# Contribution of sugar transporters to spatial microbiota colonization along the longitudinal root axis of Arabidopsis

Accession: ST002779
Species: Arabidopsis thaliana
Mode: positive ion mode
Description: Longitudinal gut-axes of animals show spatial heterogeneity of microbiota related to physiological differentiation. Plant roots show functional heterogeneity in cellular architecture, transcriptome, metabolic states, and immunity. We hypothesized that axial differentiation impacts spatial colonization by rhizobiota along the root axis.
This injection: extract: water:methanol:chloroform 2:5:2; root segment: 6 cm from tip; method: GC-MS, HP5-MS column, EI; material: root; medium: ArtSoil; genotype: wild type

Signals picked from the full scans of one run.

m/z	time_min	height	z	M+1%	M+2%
159.085	5.22	4.0e3	-	-	-
229.077	5.23	1.7e4	1	13	-
140.034	5.23	8.1e3	-	-	-
103.058	5.23	7.6e3	-	-	-
120.065	5.23	7.6e3	-	-	-
118.050	5.23	7.4e3	-	-	-
100.016	5.23	6.0e3	-	-	-
90.036	5.23	6.0e3	-	-	-
143.016	5.23	4.4e3	-	-	-
100.010	5.25	4.9e3	-	-	-
76.028	5.26	2.9e4	-	-	-
86.043	5.26	2.5e4	-	-	-
110.023	5.26	2.2e4	1	15	-
81.017	5.26	2.0e4	-	-	-
60.028	5.26	1.8e4	-	-	-
177.107	5.26	1.6e4	-	-	-
157.061	5.26	1.6e4	-	-	-
72.039	5.26	1.5e4	-	-	-
156.053	5.26	1.4e4	-	-	-
125.034	5.26	1.3e4	-	-	-
96.009	5.26	1.1e4	-	-	-
123.039	5.26	1.1e4	-	-	-
104.054	5.26	8.6e3	-	-	-
216.069	5.26	8.5e3	-	-	-
117.056	5.26	5.4e3	-	-	-
87.053	5.26	5.4e3	-	-	-
70.022	5.26	4.7e3	-	-	-
102.036	5.26	4.3e3	-	-	-
120.083	5.26	3.7e3	-	-	-
83.025	5.26	3.6e3	1	14	-
181.083	5.26	3.1e3	-	-	-
74.126	5.26	3.0e3	-	-	-
231.079	5.26	3.0e3	1	17	-
119.077	5.26	1.8e4	-	-	-
61.014	5.26	1.3e4	-	-	-
63.008	5.26	9.3e3	-	-	-
64.013	5.26	5.8e3	-	-	-
105.029	5.26	5.5e3	-	-	-
103.040	5.26	3.0e3	-	-	-
124.053	5.26	2.9e3	-	-	-
